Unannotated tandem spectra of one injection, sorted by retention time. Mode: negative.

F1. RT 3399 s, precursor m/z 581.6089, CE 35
mz,intensity
231.0571,35
270.8382,27
361.3114,27
381.2780,21
395.3502,64
408.4631,27
448.9371,64
454.8102,25
463.1635,24
484.9945,31
492.0540,53
493.2779,24
510.9433,34
513.0923,24
519.4833,87
534.3063,36
535.0379,95
535.9613,28
537.1545,37
537.8699,53
547.3853,28
549.4727,26
555.2405,84
558.4893,36
561.1561,41
562.8716,77
563.9822,59
572.6243,100

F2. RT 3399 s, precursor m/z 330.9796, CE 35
mz,intensity
113.0046,2
153.0562,3
163.0571,3
180.9680,5
185.1633,3
235.0135,10
241.2417,3
255.2271,2
257.2059,4
269.1445,21
271.1858,7
285.0828,22
287.2308,16
287.9573,4
295.3375,26
297.0564,4
301.1610,3
313.2199,100
316.0819,3

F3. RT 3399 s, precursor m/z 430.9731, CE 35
mz,intensity
162.0135,7
168.9331,93
170.2164,10
188.9444,9
213.2277,7
265.3045,9
276.8958,18
280.9154,100
291.2471,14
334.3918,7
338.3918,8
340.1920,7
357.3631,8
359.0346,19
371.3369,26
373.0708,34
384.2806,28
385.0454,90
386.1635,43
386.9516,20
391.9967,6
395.2466,22
401.3224,42
406.1236,11
411.2803,27
412.4358,47
413.4542,37
422.2644,74

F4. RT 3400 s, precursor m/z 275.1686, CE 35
mz,intensity
230.9873,3
257.1758,100
259.2339,3

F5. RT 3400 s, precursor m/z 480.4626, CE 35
mz,intensity
191.9406,31
227.8575,23
229.1168,17
280.8956,21
293.9971,42
331.0071,62
373.7817,10
384.1352,34
402.2239,13
408.3379,11
413.3520,10
418.4871,11
421.1414,64
429.1191,27
434.0418,31
435.0917,98
436.3805,63
437.4196,12
444.3565,17
459.9854,45
460.8425,10
462.0174,100
463.5314,20

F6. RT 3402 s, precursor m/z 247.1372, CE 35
mz,intensity
203.0925,2
229.1686,100

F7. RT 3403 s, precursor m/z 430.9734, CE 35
mz,intensity
212.9102,9
215.0636,13
224.9583,10
259.1558,11
260.0830,7
267.7211,13
281.0460,15
283.2497,18
286.0098,12
287.2079,8
294.0298,8
295.2207,7
318.9827,11
343.1798,7
344.9873,12
358.4069,8
385.0092,100
387.4711,17
391.3317,11
392.0499,13
394.1084,14
395.2564,18
397.6537,9
399.4782,8
410.8150,13
411.4309,29
412.4151,20
413.3549,81

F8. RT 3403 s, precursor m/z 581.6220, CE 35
mz,intensity
222.1273,9
279.2512,9
306.7032,15
330.9997,13
423.3376,18
424.2543,22
479.9736,10
489.3155,18
491.0651,26
494.2947,20
496.4862,9
498.1680,24
500.9299,27
503.0580,13
512.9787,25
514.2651,14
518.0351,6
521.0239,8
523.4461,17
525.7869,8
533.2786,10
535.2790,100
536.9312,19
544.1613,20
553.5252,30
563.2134,15
568.9514,9

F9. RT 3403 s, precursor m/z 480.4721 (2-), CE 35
mz,intensity
198.8191,17
219.9208,12
237.2457,17
244.9898,28
281.0724,100
331.0994,41
335.3730,29
339.3887,19
349.4557,13
353.8151,28
357.1346,23
368.0654,13
389.6251,14
401.1928,14
412.9623,19
434.2917,43
435.3546,53
436.3262,31
437.1676,56
440.5409,13
442.4146,23
444.4602,24
447.2264,62
448.4075,24
460.0695,17
462.5123,30
463.2464,67
471.8007,22

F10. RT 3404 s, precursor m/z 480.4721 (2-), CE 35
mz,intensity
148.1195,14
166.7361,20
187.9742,15
215.1248,17
221.8537,15
281.0579,60
300.3384,30
307.4519,24
322.4426,20
330.9216,78
350.8349,16
371.3936,15
393.2609,47
395.9994,20
406.0689,22
408.6501,18
412.1754,36
432.0921,23
433.9752,100
434.9375,37
444.0652,87
445.2341,24
456.8410,33
460.1369,63
461.9400,39
463.0787,59
471.0468,19
471.9189,14

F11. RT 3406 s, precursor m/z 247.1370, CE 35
mz,intensity
229.1608,100
231.2242,2

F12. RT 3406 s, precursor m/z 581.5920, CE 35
mz,intensity
228.2100,19
239.1178,21
251.1561,30
281.1062,63
281.9579,26
315.0131,17
339.3313,36
359.1440,23
398.9788,65
403.0010,20
407.1954,42
410.1413,22
427.0692,53
461.0224,22
467.1046,23
493.2833,29
497.1492,30
507.0042,32
518.0832,27
524.7342,20
534.8666,54
535.7562,29
537.0696,87
537.7239,45
552.8115,17
561.2501,19
562.2706,24
563.4985,100

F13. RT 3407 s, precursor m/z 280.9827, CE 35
mz,intensity
96.9575,2
201.1424,6
207.1046,3
209.1015,4
213.1529,3
231.1118,3
234.9577,8
237.0573,66
263.0127,70
265.0846,100
265.9535,2

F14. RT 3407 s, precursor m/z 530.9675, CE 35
mz,intensity
185.0977,53
255.0499,27
331.1999,20
340.2112,26
360.1424,20
381.0862,49
383.8992,52
399.0438,62
416.9984,27
433.0271,45
434.4105,24
436.9567,33
442.0673,31
453.2787,20
457.5607,42
463.0865,38
470.9452,32
484.0341,23
485.1027,49
486.3499,99
487.3464,28
488.2943,69
494.1484,33
501.2599,20
511.6208,55
512.3687,40
513.1687,100
515.7327,50

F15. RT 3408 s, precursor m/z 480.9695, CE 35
mz,intensity
139.0754,22
152.9178,19
159.1371,23
225.2856,19
273.3135,24
281.0584,58
315.2913,47
331.0996,71
385.1825,31
390.9563,29
394.0100,19
407.8918,24
408.7899,40
413.2492,28
420.6626,21
432.4957,29
433.9916,40
435.1521,97
436.5146,22
437.3153,100
439.0138,18
443.1080,35
445.2291,21
447.6576,26
453.0767,38
463.2362,32
464.3994,35
471.7131,32

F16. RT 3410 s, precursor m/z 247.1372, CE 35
mz,intensity
229.1114,100
231.1722,4

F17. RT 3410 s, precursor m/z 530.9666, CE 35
mz,intensity
253.0317,15
269.1486,15
281.0166,36
317.0968,14
330.1505,27
331.1120,52
359.2917,12
371.4191,21
388.4338,13
389.2178,16
400.9126,16
403.1220,13
447.0754,13
451.7050,24
457.2256,12
461.8477,15
462.7668,15
468.1910,17
471.4761,18
485.0807,100
486.9333,28
495.1168,21
507.9565,27
509.9352,22
511.3410,16
512.3597,67
513.5043,19
521.8613,12

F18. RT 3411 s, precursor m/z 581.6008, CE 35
mz,intensity
218.9501,16
248.9616,24
254.0048,13
293.1044,29
295.3381,31
428.7419,20
445.0557,28
448.9808,69
470.9290,23
479.1516,19
490.7797,44
493.3505,28
501.1865,41
506.9983,62
513.9505,58
527.6842,14
535.2709,100
536.3350,86
537.2001,20
551.6107,78
562.3149,62
563.3292,46
564.0642,44

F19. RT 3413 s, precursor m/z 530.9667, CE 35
mz,intensity
168.9359,22
256.1989,19
269.0851,100
280.8875,48
283.0356,16
330.9786,22
381.2484,30
383.2885,16
387.0071,42
390.3339,50
393.8083,21
401.0248,24
412.8043,33
416.2852,23
431.1007,25
463.5162,23
466.1888,29
477.1561,30
484.3886,66
485.0535,78
487.2724,37
489.1421,15
493.0352,28
494.0461,32
508.1727,27
511.5360,24
513.3698,71
517.2081,41

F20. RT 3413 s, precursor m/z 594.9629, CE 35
mz,intensity
338.9929,6
399.1462,2
495.0444,4
496.8218,3
507.4580,4
526.5793,2
531.0746,100
548.9020,5
552.6456,4
575.3640,4
576.9142,6

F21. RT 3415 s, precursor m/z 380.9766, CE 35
mz,intensity
169.0467,33
210.1247,13
222.0666,36
231.1420,7
265.0115,12
275.0744,12
278.3003,8
280.1994,14
285.3533,7
287.1351,11
292.7909,10
296.2699,28
307.1479,13
313.2765,18
318.3089,9
319.2098,29
321.2510,7
335.1545,23
335.8846,13
337.2199,60
338.1759,7
344.0933,14
355.2014,19
361.1965,30
362.3700,100
363.1543,78

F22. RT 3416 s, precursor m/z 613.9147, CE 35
mz,intensity
299.2366,46
333.2719,59
466.5497,41
505.7979,24
511.9695,45
513.9957,55
517.8093,15
521.3323,26
526.1954,23
529.0645,16
545.8055,30
553.4313,20
555.0729,40
563.0300,27
567.1985,55
567.9106,22
569.2065,54
570.1243,33
578.4562,14
583.3929,39
591.1190,56
594.3958,40
595.6227,75
606.6219,100

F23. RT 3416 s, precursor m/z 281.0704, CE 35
mz,intensity
96.9251,2
221.1371,7
223.0580,4
234.9414,12
237.0740,63
238.0385,3
263.1571,75
265.1650,100

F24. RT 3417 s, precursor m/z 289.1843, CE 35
mz,intensity
227.2791,2
243.0812,3
245.0490,3
271.3025,100

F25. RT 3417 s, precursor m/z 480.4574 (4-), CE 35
mz,intensity
165.8407,11
168.9452,25
215.2995,16
280.9808,12
327.9940,13
331.1910,7
360.1622,19
376.8425,21
381.2431,9
384.8317,17
392.2217,11
417.1800,32
420.8437,31
432.1948,19
434.0662,53
435.1065,28
436.2403,100
437.3010,18
441.0228,12
442.3820,19
444.2786,24
445.1686,8
445.9093,9
449.5434,8
452.9333,27
461.0751,43
462.1065,90
471.1303,29

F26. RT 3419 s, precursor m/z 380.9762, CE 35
mz,intensity
119.8616,12
168.9978,9
230.8792,18
255.0281,4
261.0488,11
275.2980,5
285.1351,8
287.2118,19
307.3208,22
309.1795,25
311.3329,21
313.1376,22
319.1981,28
320.3368,14
321.1305,9
323.9555,10
335.0471,30
337.2599,15
338.1567,11
340.6599,11
344.4160,6
346.0887,12
361.1115,35
362.1413,100
363.1113,95

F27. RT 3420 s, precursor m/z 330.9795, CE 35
mz,intensity
181.1745,2
235.0011,4
243.3065,3
251.2442,4
257.1653,5
258.9332,7
262.9738,5
268.2048,6
269.1787,14
273.2989,5
285.0540,18
286.0646,3
287.1078,6
288.9260,3
295.2450,15
297.2527,6
310.6737,9
313.2311,100

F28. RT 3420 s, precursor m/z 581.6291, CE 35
mz,intensity
263.0390,37
279.3129,18
281.0609,69
363.2293,32
417.0650,24
429.0085,29
462.4210,27
480.2382,19
482.2697,15
485.2579,31
501.6899,32
507.0613,14
510.9449,40
512.4445,15
513.7419,14
518.4893,15
519.6238,14
521.6810,28
523.4201,93
535.0422,84
535.7286,60
537.3323,61
540.8631,10
545.3476,68
547.3174,19
562.1440,14
563.2603,100
567.2198,10

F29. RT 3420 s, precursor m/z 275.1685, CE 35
mz,intensity
231.0430,3
255.0802,4
257.2017,100
259.1432,3

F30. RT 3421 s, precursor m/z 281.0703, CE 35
mz,intensity
177.1077,2
221.0356,4
223.1744,3
237.0380,65
251.0440,3
253.3116,4
263.0629,80
263.7744,2
265.1438,100
266.0341,7

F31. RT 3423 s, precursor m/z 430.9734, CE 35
mz,intensity
123.1279,7
161.0155,11
168.8631,47
181.0523,7
237.0448,7
280.9102,50
303.1502,12
329.3649,7
335.1683,6
340.2762,7
356.8970,13
358.8601,12
362.8033,22
367.2729,7
368.0760,6
371.3152,33
381.3386,7
385.2445,100
386.1982,21
387.4211,34
388.0312,8
392.3947,8
393.2463,31
394.7164,14
397.4566,12
403.3731,10
409.4723,10
414.9796,12

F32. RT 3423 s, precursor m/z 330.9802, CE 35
mz,intensity
181.0633,4
217.1040,6
233.0563,2
234.8734,6
243.1666,6
259.0326,2
269.2000,10
285.0820,17
286.3582,4
287.2065,12
289.1934,2
302.8362,3
312.1526,9
313.2193,100
314.2534,5
315.3277,8

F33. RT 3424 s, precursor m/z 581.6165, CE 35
mz,intensity
280.3161,21
315.2625,38
337.1425,23
362.9625,13
431.1223,30
445.4711,37
446.9660,23
454.1281,24
457.4374,23
461.7323,31
485.1439,13
506.7869,46
512.8423,16
513.8257,24
519.9306,83
523.5578,47
534.7622,50
536.4769,54
537.6271,50
547.1601,16
551.1808,33
558.9363,87
564.0771,100
564.8157,36

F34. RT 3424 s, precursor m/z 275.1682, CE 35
mz,intensity
231.0288,4
257.2564,100
259.2504,3

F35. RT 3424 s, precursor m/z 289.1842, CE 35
mz,intensity
227.2299,3
245.0694,4
271.3201,100
273.3069,2

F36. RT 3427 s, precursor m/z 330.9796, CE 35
mz,intensity
137.0373,5
162.9775,3
185.0983,3
212.9518,3
234.0498,7
234.9162,12
257.1314,4
268.2365,3
269.2083,2
283.9315,6
285.0370,12
287.3266,4
295.2617,19
302.9414,3
310.8636,3
313.1867,100
313.9653,7

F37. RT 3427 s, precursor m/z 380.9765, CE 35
mz,intensity
118.9159,4
169.0252,3
181.1339,3
211.8654,9
216.8860,4
231.1519,3
232.8595,3
267.2490,6
279.8163,10
285.2383,15
293.1233,11
296.9804,5
309.2422,2
313.3792,19
319.3364,18
320.8571,8
335.1120,46
337.3185,25
338.1094,12
345.2630,29
362.2397,100
363.1884,45
365.1494,10

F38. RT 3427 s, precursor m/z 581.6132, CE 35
mz,intensity
169.0731,23
264.9905,8
281.0350,6
311.0588,12
421.3148,4
426.9417,5
464.2056,8
489.0439,5
491.5667,7
492.7163,10
513.0340,4
513.9080,9
523.4939,5
528.5941,24
533.4340,7
535.0699,100
538.2434,5
542.1221,30
545.5860,27
547.1652,9
561.3636,11
563.7498,73
564.7835,20

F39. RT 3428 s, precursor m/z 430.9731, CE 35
mz,intensity
168.7903,87
199.2184,46
206.9822,22
249.1761,10
260.9609,27
281.2122,48
310.9290,13
315.3072,36
321.2673,14
327.3667,19
330.7988,28
339.1970,40
362.0970,12
363.0943,24
369.1170,20
371.3370,52
373.4262,11
384.4485,65
385.2128,100
385.9753,12
387.0157,60
398.8048,19
404.1694,13
411.2122,36
412.1355,77
413.3228,43
415.7249,16
416.7270,14

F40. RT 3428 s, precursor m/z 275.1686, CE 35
mz,intensity
230.9718,5
257.1957,100

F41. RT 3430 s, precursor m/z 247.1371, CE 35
mz,intensity
229.0862,100
231.1419,4

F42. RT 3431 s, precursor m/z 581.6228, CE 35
mz,intensity
225.1370,39
243.2723,17
255.1133,25
280.8929,34
331.2189,95
351.8873,26
372.7471,33
395.3875,32
421.3151,21
434.4258,77
435.0610,36
449.2142,22
496.0158,14
505.0166,37
507.4061,23
514.0823,21
523.6387,26
534.9599,78
536.0606,100
536.9962,78
544.1453,38
554.2914,36
560.9604,17
562.8107,49
573.3880,65

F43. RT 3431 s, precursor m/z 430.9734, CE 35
mz,intensity
165.0408,15
169.0261,92
217.1894,12
231.0403,49
245.0844,14
257.2035,20
273.1181,23
281.2098,58
287.1364,15
301.1490,14
328.8381,19
333.0830,36
343.2305,27
344.2063,28
358.0923,34
366.1859,20
371.0636,56
373.2435,26
385.2878,98
386.2721,35
387.1940,44
391.9433,12
409.4446,32
410.1264,54
411.1221,23
412.3643,21
413.3953,100
414.9625,48

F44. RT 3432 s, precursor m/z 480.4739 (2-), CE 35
mz,intensity
169.0331,36
192.2307,27
221.1785,28
227.8740,17
243.4498,10
244.9103,23
265.3882,16
273.6825,10
281.0403,58
292.4912,39
314.9401,14
330.9231,47
332.0793,14
349.2053,34
369.2511,14
375.9888,17
391.1159,17
401.0940,39
434.6408,33
435.4798,22
436.4435,21
437.1491,100
445.2225,66
447.3331,11
461.1197,10
462.9251,64
472.9079,11
848.6401,46

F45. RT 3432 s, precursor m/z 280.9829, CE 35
mz,intensity
208.8505,5
213.0477,2
221.1804,6
222.1563,2
235.1886,5
237.0287,73
245.3090,3
263.1965,74
265.0952,100

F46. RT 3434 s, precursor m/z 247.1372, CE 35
mz,intensity
229.1816,100

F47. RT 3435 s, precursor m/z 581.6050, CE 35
mz,intensity
230.9452,21
330.9322,22
341.3217,17
357.1269,22
362.8399,8
407.3388,8
411.7054,9
428.2598,17
453.8582,9
476.8832,18
481.1805,12
490.9437,20
493.2386,24
494.0383,8
498.0992,17
501.1704,42
512.3324,53
523.3814,100
535.1398,54
536.1163,11
537.1758,16
542.6077,14
556.3497,14
561.0667,76
561.9578,19
562.9915,39
563.6730,9
564.3345,20

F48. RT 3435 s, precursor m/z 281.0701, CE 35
mz,intensity
97.0439,3
167.0741,2
235.0248,12
237.1146,42
237.9785,3
260.9431,2
263.1422,40
265.0291,100
265.9915,4

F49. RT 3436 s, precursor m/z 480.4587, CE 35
mz,intensity
168.8457,19
219.0239,35
281.1122,54
305.2411,12
324.9486,25
331.0700,68
365.3106,24
393.1241,26
405.8650,9
418.4337,6
433.2088,9
434.1638,100
434.8640,6
436.0445,15
437.1503,13
442.6811,62
444.0635,40
447.1901,17
460.1988,14
462.1023,6
462.8677,41

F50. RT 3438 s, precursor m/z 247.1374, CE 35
mz,intensity
229.1959,100

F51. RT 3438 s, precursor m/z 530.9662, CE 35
mz,intensity
269.1301,32
281.2355,10
286.6913,34
288.9677,11
331.0252,95
341.0381,10
368.1771,20
385.1407,22
400.4902,13
421.8845,18
427.6600,17
440.5207,12
442.0244,13
448.1996,13
459.2169,14
471.0868,41
471.9386,22
474.8510,10
484.0073,39
485.0059,100
487.5001,35
492.5199,17
495.3860,11
500.4583,11
503.1105,28
512.7413,67
513.5218,32
521.5129,29

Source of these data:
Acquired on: LTQ-FT (Thermo Fisher Scientific)
Sample: blank injection
Study: LC-MS analysis of parsley
Accession: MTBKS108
